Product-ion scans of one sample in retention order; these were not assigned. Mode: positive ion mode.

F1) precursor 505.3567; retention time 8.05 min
101.062 = 2; 156.079 = 2; 337.176 = 2; 377.196 = 2; 391.094 = 2; 501.379 = 2; 502.323 = 2; 502.386 = 15; 503.351 = 5; 503.381 = 5; 505.356 = 100.

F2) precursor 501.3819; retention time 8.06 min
105.033 = 3; 499.309 = 3; 499.358 = 6; 501.384 = 100.

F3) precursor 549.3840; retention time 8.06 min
233.075 = 3; 337.109 = 13; 338.103 = 1; 545.413 = 4; 546.349 = 4; 546.413 = 58; 546.497 = 3; 547.416 = 17; 549.383 = 100.

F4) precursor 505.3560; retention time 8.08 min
377.201 = 2; 501.379 = 2; 502.387 = 30; 503.388 = 12; 505.357 = 100.

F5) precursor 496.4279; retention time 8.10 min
89.061 = 76; 133.086 = 53; 365.198 = 83; 385.154 = 46; 441.213 = 72; 442.219 = 53; 479.407 = 26; 493.333 = 69; 494.343 = 45; 494.574 = 100.

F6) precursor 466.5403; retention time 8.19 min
463.324 = 18; 464.324 = 8; 466.540 = 100.

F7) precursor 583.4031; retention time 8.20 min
117.090 = 4; 180.993 = 8; 235.001 = 11; 237.053 = 4; 244.986 = 5; 262.997 = 19; 263.999 = 8; 267.162 = 9; 320.066 = 4; 337.103 = 4; 389.264 = 5; 483.374 = 6; 558.027 = 9; 581.386 = 5; 583.404 = 100.

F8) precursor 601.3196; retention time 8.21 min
159.019 = 1; 177.029 = 4; 179.070 = 11; 197.079 = 1; 213.031 = 1; 215.046 = 1; 259.036 = 12; 260.041 = 1; 315.100 = 27; 316.103 = 4; 333.109 = 1; 371.135 = 1; 415.118 = 1; 443.189 = 2; 445.197 = 1; 471.181 = 10; 472.186 = 1; 489.194 = 1; 499.250 = 8; 500.256 = 2; 501.261 = 5; 502.276 = 1; 527.243 = 14; 528.245 = 3; 545.255 = 16; 546.258 = 4; 599.419 = 1; 601.320 = 100.

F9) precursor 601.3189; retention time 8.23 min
159.018 = 1; 177.030 = 3; 179.070 = 13; 180.072 = 1; 197.079 = 1; 213.030 = 1; 241.025 = 1; 259.037 = 15; 260.038 = 1; 315.100 = 35; 316.103 = 5; 371.127 = 1; 397.106 = 1; 415.114 = 1; 427.190 = 1; 443.187 = 3; 445.203 = 1; 471.181 = 9; 472.185 = 2; 499.250 = 11; 500.254 = 3; 501.266 = 5; 502.263 = 1; 527.245 = 16; 528.249 = 3; 545.256 = 16; 546.259 = 3; 601.320 = 100.

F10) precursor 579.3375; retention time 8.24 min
145.005 = 3; 152.996 = 6; 162.981 = 7; 180.991 = 46; 181.995 = 3; 191.011 = 2; 199.002 = 9; 216.991 = 7; 219.006 = 8; 235.002 = 30; 236.005 = 3; 237.054 = 9; 244.987 = 19; 262.998 = 100; 264.001 = 10; 275.071 = 3; 281.009 = 4; 291.065 = 3; 293.118 = 4; 319.062 = 13; 337.073 = 2; 375.125 = 6; 393.134 = 6; 449.200 = 7; 450.200 = 2.

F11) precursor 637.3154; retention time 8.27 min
147.118 = 7; 239.049 = 2; 295.113 = 2; 337.028 = 18; 338.028 = 2; 393.091 = 29; 394.093 = 5; 469.121 = 5; 525.187 = 28; 526.191 = 8; 581.250 = 100; 582.253 = 34; 583.258 = 6; 637.314 = 44.

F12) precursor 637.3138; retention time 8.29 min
147.118 = 7; 239.049 = 3; 337.027 = 25; 338.031 = 3; 393.091 = 36; 394.094 = 5; 469.123 = 5; 525.187 = 31; 526.190 = 8; 581.250 = 100; 582.254 = 31; 583.257 = 6; 637.314 = 40.

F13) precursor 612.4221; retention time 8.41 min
175.136 = 3; 269.139 = 5; 315.097 = 8; 317.175 = 3; 337.112 = 3; 515.245 = 2; 561.245 = 3; 563.376 = 3; 609.345 = 7; 609.423 = 8; 610.311 = 3; 610.348 = 3; 612.422 = 100.

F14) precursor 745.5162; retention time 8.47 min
309.278 = 3; 337.109 = 5; 365.141 = 3; 743.462 = 3; 743.514 = 3; 745.517 = 100.

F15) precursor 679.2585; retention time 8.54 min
337.107 = 47; 338.109 = 7; 365.139 = 100; 366.141 = 24; 367.144 = 4.

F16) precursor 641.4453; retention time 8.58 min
117.092 = 4; 157.103 = 3; 175.133 = 3; 325.200 = 8; 337.106 = 9; 338.109 = 2; 505.340 = 2; 638.434 = 3; 639.361 = 2; 639.420 = 5; 641.442 = 100.

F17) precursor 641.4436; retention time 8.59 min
117.093 = 3; 175.134 = 3; 186.125 = 2; 297.286 = 2; 305.158 = 4; 325.200 = 6; 337.107 = 8; 447.293 = 2; 505.335 = 2; 563.377 = 2; 639.434 = 7; 641.445 = 100.

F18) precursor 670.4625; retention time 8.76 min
175.139 = 4; 365.141 = 4; 667.520 = 17; 668.452 = 3; 668.516 = 5; 670.464 = 100.

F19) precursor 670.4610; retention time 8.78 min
117.091 = 6; 157.101 = 2; 175.130 = 3; 233.173 = 3; 283.262 = 3; 311.292 = 2; 313.204 = 3; 337.111 = 7; 365.131 = 2; 389.256 = 2; 505.337 = 3; 667.440 = 4; 667.511 = 7; 668.477 = 2; 668.521 = 4; 670.462 = 100.

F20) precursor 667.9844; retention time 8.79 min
117.091 = 71; 175.134 = 79; 215.145 = 34; 337.105 = 70; 338.113 = 38; 365.137 = 72; 389.248 = 73; 621.419 = 36; 664.479 = 48; 665.428 = 92; 665.502 = 100; 666.430 = 59.

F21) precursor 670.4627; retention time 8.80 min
117.090 = 2; 186.124 = 1; 215.149 = 1; 233.172 = 2; 389.252 = 3; 390.251 = 1; 447.299 = 3; 505.338 = 2; 563.380 = 1; 621.418 = 3; 667.393 = 2; 667.521 = 4; 668.454 = 1; 668.521 = 3; 670.463 = 100.

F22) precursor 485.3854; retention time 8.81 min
483.348 = 3; 485.385 = 100.

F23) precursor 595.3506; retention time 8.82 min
337.108 = 3; 465.212 = 4; 483.222 = 2; 539.286 = 12; 540.295 = 5; 592.422 = 2; 593.336 = 3; 593.425 = 4; 595.351 = 100.

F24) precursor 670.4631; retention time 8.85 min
117.092 = 2; 175.135 = 3; 186.121 = 1; 233.176 = 2; 337.102 = 2; 365.139 = 2; 407.207 = 5; 408.213 = 2; 447.292 = 3; 505.339 = 1; 563.382 = 3; 617.310 = 2; 621.425 = 1; 667.384 = 2; 667.520 = 4; 668.395 = 2; 668.474 = 1; 668.527 = 2; 670.464 = 100.

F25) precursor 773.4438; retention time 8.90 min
337.108 = 31; 338.110 = 5; 459.327 = 100; 460.330 = 34; 461.334 = 7; 477.338 = 2.

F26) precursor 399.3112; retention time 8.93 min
95.089 = 8; 97.066 = 6; 107.084 = 5; 109.104 = 9; 115.965 = 6; 123.119 = 5; 133.100 = 5; 135.119 = 6; 147.117 = 6; 175.112 = 7; 197.015 = 5; 291.272 = 7; 365.325 = 5; 383.337 = 13; 399.312 = 100.

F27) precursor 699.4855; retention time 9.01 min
117.091 = 3; 175.134 = 3; 184.075 = 1; 186.126 = 3; 233.172 = 1; 313.204 = 2; 331.204 = 1; 337.109 = 2; 389.253 = 4; 390.255 = 1; 447.294 = 3; 448.319 = 1; 505.340 = 2; 563.382 = 2; 621.433 = 1; 679.464 = 1; 696.478 = 1; 697.473 = 1; 699.484 = 100.

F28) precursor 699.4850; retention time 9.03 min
99.081 = 1; 117.092 = 4; 157.106 = 1; 175.137 = 2; 186.126 = 1; 233.175 = 1; 273.187 = 1; 313.196 = 1; 337.102 = 1; 389.255 = 2; 447.291 = 3; 448.295 = 1; 505.337 = 3; 506.344 = 1; 563.373 = 2; 621.418 = 2; 622.427 = 1; 696.453 = 1; 697.545 = 1; 699.484 = 100.

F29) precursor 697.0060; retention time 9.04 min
115.076 = 26; 117.092 = 69; 157.103 = 91; 175.132 = 63; 186.122 = 25; 215.146 = 43; 233.175 = 62; 255.157 = 29; 313.200 = 23; 331.213 = 25; 337.109 = 28; 389.252 = 46; 390.260 = 25; 447.299 = 57; 487.332 = 19; 503.334 = 23; 505.341 = 58; 563.378 = 24; 621.416 = 33; 679.465 = 43; 693.461 = 100; 694.477 = 45; 695.468 = 38.

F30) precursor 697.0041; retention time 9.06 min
115.076 = 33; 117.090 = 46; 157.105 = 51; 157.123 = 30; 175.133 = 51; 233.181 = 29; 313.198 = 31; 337.103 = 44; 389.252 = 57; 447.295 = 100; 505.350 = 30; 563.378 = 21; 679.463 = 39; 693.462 = 84; 694.453 = 39; 695.480 = 49.

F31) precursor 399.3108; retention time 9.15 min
115.964 = 12; 117.963 = 5; 133.977 = 6; 337.108 = 5; 399.311 = 100.

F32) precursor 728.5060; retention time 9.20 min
99.081 = 1; 117.091 = 2; 157.103 = 2; 157.124 = 1; 175.133 = 3; 186.123 = 3; 215.148 = 1; 233.178 = 2; 291.217 = 1; 313.201 = 1; 331.216 = 1; 337.106 = 1; 389.249 = 2; 447.297 = 4; 448.303 = 1; 505.337 = 3; 563.373 = 2; 621.425 = 2; 622.421 = 1; 679.461 = 2; 724.974 = 2; 725.507 = 12; 725.840 = 14; 725.998 = 1; 726.176 = 11; 726.510 = 5; 726.841 = 2; 728.505 = 100.

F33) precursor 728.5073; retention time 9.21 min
87.044 = 1; 117.092 = 4; 157.104 = 2; 175.133 = 2; 186.125 = 1; 244.165 = 1; 313.200 = 1; 331.209 = 1; 337.108 = 1; 338.110 = 1; 389.255 = 3; 447.294 = 3; 448.294 = 1; 503.333 = 1; 505.340 = 3; 563.381 = 2; 564.382 = 1; 621.427 = 2; 622.426 = 1; 679.465 = 2; 680.463 = 1; 724.977 = 1; 725.506 = 12; 725.843 = 11; 726.170 = 8; 726.510 = 5; 726.837 = 1; 728.505 = 100.

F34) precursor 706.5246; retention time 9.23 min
87.045 = 10; 99.081 = 10; 101.096 = 3; 108.088 = 23; 115.076 = 11; 117.092 = 32; 135.104 = 2; 137.107 = 9; 157.124 = 19; 166.127 = 7; 175.133 = 19; 204.152 = 3; 233.174 = 11; 291.217 = 4; 337.107 = 17; 365.067 = 3; 365.139 = 100; 366.140 = 26; 367.148 = 3; 447.294 = 2; 702.956 = 8; 703.468 = 4; 704.504 = 3.

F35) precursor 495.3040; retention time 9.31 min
494.568 = 57; 495.304 = 100; 495.574 = 18.

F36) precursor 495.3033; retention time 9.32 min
337.110 = 4; 495.303 = 100.

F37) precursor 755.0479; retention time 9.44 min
99.081 = 20; 115.076 = 34; 117.090 = 84; 157.106 = 34; 157.123 = 32; 175.132 = 100; 186.123 = 46; 233.174 = 34; 273.189 = 16; 313.200 = 15; 331.218 = 18; 337.105 = 44; 371.238 = 22; 387.237 = 18; 389.253 = 54; 390.257 = 18; 445.281 = 18; 447.297 = 96; 448.300 = 17; 487.334 = 17; 503.333 = 31; 505.338 = 82; 563.378 = 72; 564.386 = 28; 621.418 = 86; 622.423 = 22; 679.462 = 54; 737.509 = 36.

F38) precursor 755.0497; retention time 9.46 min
81.032 = 26; 99.081 = 42; 115.077 = 95; 117.091 = 50; 157.104 = 29; 157.120 = 35; 175.135 = 96; 186.122 = 62; 215.146 = 47; 233.174 = 45; 244.163 = 25; 313.194 = 28; 331.211 = 54; 337.107 = 51; 338.109 = 26; 371.243 = 40; 389.251 = 74; 390.258 = 37; 447.293 = 99; 505.341 = 100; 506.332 = 28; 561.361 = 29; 563.377 = 99; 564.385 = 38; 619.409 = 32; 621.423 = 89; 679.460 = 61; 737.504 = 50.

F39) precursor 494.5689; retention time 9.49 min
494.471 = 5; 494.570 = 100.

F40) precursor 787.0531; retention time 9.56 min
99.081 = 4; 108.088 = 2; 117.093 = 6; 157.123 = 2; 175.134 = 4; 184.074 = 17; 186.128 = 2; 233.173 = 4; 255.157 = 2; 291.218 = 2; 337.105 = 6; 389.248 = 4; 447.295 = 4; 448.299 = 3; 505.340 = 5; 563.376 = 3; 605.549 = 2; 619.396 = 2; 621.413 = 4; 622.421 = 2; 679.459 = 5; 680.474 = 2; 737.516 = 4; 783.594 = 2; 784.598 = 2; 785.532 = 3; 787.047 = 100.

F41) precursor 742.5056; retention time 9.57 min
87.046 = 4; 157.124 = 4; 203.130 = 3; 337.106 = 7; 719.514 = 3; 739.526 = 3; 740.525 = 3; 742.502 = 100.

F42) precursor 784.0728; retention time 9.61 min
108.087 = 47; 115.077 = 19; 117.091 = 100; 157.104 = 42; 157.121 = 38; 175.133 = 76; 184.074 = 23; 186.125 = 66; 233.176 = 40; 234.176 = 25; 244.168 = 20; 273.191 = 19; 331.212 = 24; 337.107 = 37; 371.247 = 22; 389.252 = 60; 447.294 = 94; 448.297 = 31; 505.338 = 77; 506.344 = 29; 563.382 = 82; 564.389 = 27; 621.419 = 41; 622.431 = 20; 679.463 = 49; 680.473 = 25; 737.505 = 50; 738.507 = 20.

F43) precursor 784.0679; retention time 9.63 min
99.081 = 25; 108.087 = 18; 115.075 = 42; 117.092 = 100; 157.104 = 31; 157.122 = 40; 175.133 = 92; 184.075 = 46; 186.125 = 58; 215.148 = 20; 233.178 = 33; 244.166 = 17; 313.199 = 26; 331.215 = 21; 337.110 = 45; 389.254 = 77; 447.296 = 82; 448.294 = 19; 503.324 = 27; 505.333 = 62; 563.379 = 69; 564.389 = 27; 621.428 = 64; 622.424 = 22; 679.456 = 60; 680.469 = 25; 737.508 = 54; 738.514 = 38.

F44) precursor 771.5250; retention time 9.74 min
115.076 = 7; 117.091 = 7; 157.124 = 4; 233.177 = 5; 331.210 = 4; 337.107 = 8; 505.343 = 5; 563.381 = 5; 591.379 = 4; 621.417 = 4; 737.526 = 5; 771.525 = 100.

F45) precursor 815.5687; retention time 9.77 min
99.081 = 3; 117.089 = 2; 157.102 = 2; 175.133 = 5; 186.127 = 5; 233.175 = 4; 235.166 = 2; 273.187 = 2; 337.110 = 4; 338.106 = 2; 365.139 = 4; 371.246 = 2; 389.255 = 3; 447.297 = 3; 505.342 = 2; 563.376 = 6; 621.425 = 3; 679.465 = 3; 795.553 = 2; 815.568 = 100.

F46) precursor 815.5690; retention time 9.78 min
99.080 = 1; 117.092 = 4; 118.095 = 1; 157.108 = 1; 175.133 = 4; 186.125 = 3; 215.145 = 2; 233.178 = 2; 331.210 = 1; 337.101 = 3; 338.108 = 1; 365.135 = 2; 371.244 = 1; 389.252 = 3; 447.295 = 4; 448.302 = 1; 505.336 = 2; 506.339 = 1; 563.383 = 5; 619.410 = 1; 621.419 = 4; 622.433 = 1; 679.474 = 3; 680.460 = 1; 737.501 = 2; 738.485 = 1; 795.548 = 2; 815.567 = 100.

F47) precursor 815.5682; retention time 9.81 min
99.081 = 2; 115.075 = 1; 117.092 = 3; 157.103 = 2; 157.122 = 2; 175.135 = 3; 186.121 = 1; 233.175 = 1; 273.188 = 1; 313.203 = 1; 331.213 = 1; 337.103 = 3; 338.108 = 1; 389.253 = 4; 390.255 = 1; 447.294 = 4; 448.294 = 1; 505.340 = 6; 506.343 = 1; 563.379 = 4; 621.419 = 4; 622.420 = 1; 679.464 = 3; 680.483 = 1; 737.505 = 3; 795.548 = 1; 796.556 = 1; 815.567 = 100.

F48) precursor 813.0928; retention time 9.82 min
99.081 = 30; 117.092 = 87; 157.102 = 51; 157.123 = 50; 175.133 = 93; 186.125 = 45; 215.147 = 38; 233.173 = 46; 244.167 = 34; 291.216 = 22; 313.197 = 28; 331.211 = 23; 337.108 = 53; 338.113 = 21; 389.249 = 59; 447.295 = 61; 448.305 = 25; 505.341 = 100; 506.339 = 24; 563.382 = 87; 564.385 = 24; 621.421 = 92; 622.418 = 21; 679.466 = 68; 737.498 = 40; 738.511 = 26; 795.554 = 38; 796.557 = 20.

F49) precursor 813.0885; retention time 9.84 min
99.082 = 33; 115.077 = 45; 117.091 = 86; 157.105 = 48; 157.125 = 52; 175.132 = 90; 177.120 = 25; 186.124 = 56; 233.175 = 33; 313.197 = 22; 331.211 = 38; 337.105 = 77; 389.256 = 65; 447.295 = 100; 448.295 = 36; 505.334 = 93; 506.342 = 29; 563.382 = 73; 564.381 = 42; 619.416 = 31; 621.425 = 86; 622.426 = 32; 679.467 = 85; 680.471 = 36; 681.467 = 27; 737.510 = 75; 738.517 = 40; 795.539 = 37.

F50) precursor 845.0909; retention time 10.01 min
81.034 = 2; 99.082 = 3; 117.091 = 3; 157.081 = 2; 157.121 = 2; 175.131 = 2; 176.136 = 1; 186.121 = 2; 206.137 = 2; 233.172 = 3; 273.188 = 1; 331.209 = 2; 337.108 = 7; 389.252 = 4; 447.293 = 5; 448.299 = 1; 505.335 = 5; 563.375 = 6; 621.420 = 5; 679.465 = 4; 680.462 = 3; 735.489 = 2; 737.504 = 3; 795.553 = 3; 796.555 = 1; 843.582 = 9; 845.089 = 100.

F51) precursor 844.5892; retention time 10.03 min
99.080 = 1; 115.077 = 1; 117.092 = 4; 157.108 = 3; 175.131 = 4; 215.145 = 2; 233.174 = 2; 244.166 = 2; 313.191 = 2; 331.212 = 1; 337.106 = 5; 338.109 = 1; 371.243 = 2; 389.252 = 3; 445.276 = 1; 447.296 = 6; 503.320 = 1; 505.335 = 4; 506.338 = 1; 563.388 = 3; 564.382 = 1; 621.420 = 3; 679.465 = 4; 680.471 = 2; 681.467 = 1; 737.511 = 3; 795.542 = 3; 844.589 = 100.

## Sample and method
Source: Homo sapiens
Instrument: maXis
Study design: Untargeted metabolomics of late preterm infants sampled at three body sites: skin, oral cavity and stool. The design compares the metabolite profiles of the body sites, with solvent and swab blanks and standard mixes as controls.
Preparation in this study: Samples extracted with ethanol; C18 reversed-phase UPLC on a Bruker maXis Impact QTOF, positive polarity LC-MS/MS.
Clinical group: healthy late preterm infant
Material: oral cavity swab
Method: C18 RP-UPLC maXis Impact positive mode
Repository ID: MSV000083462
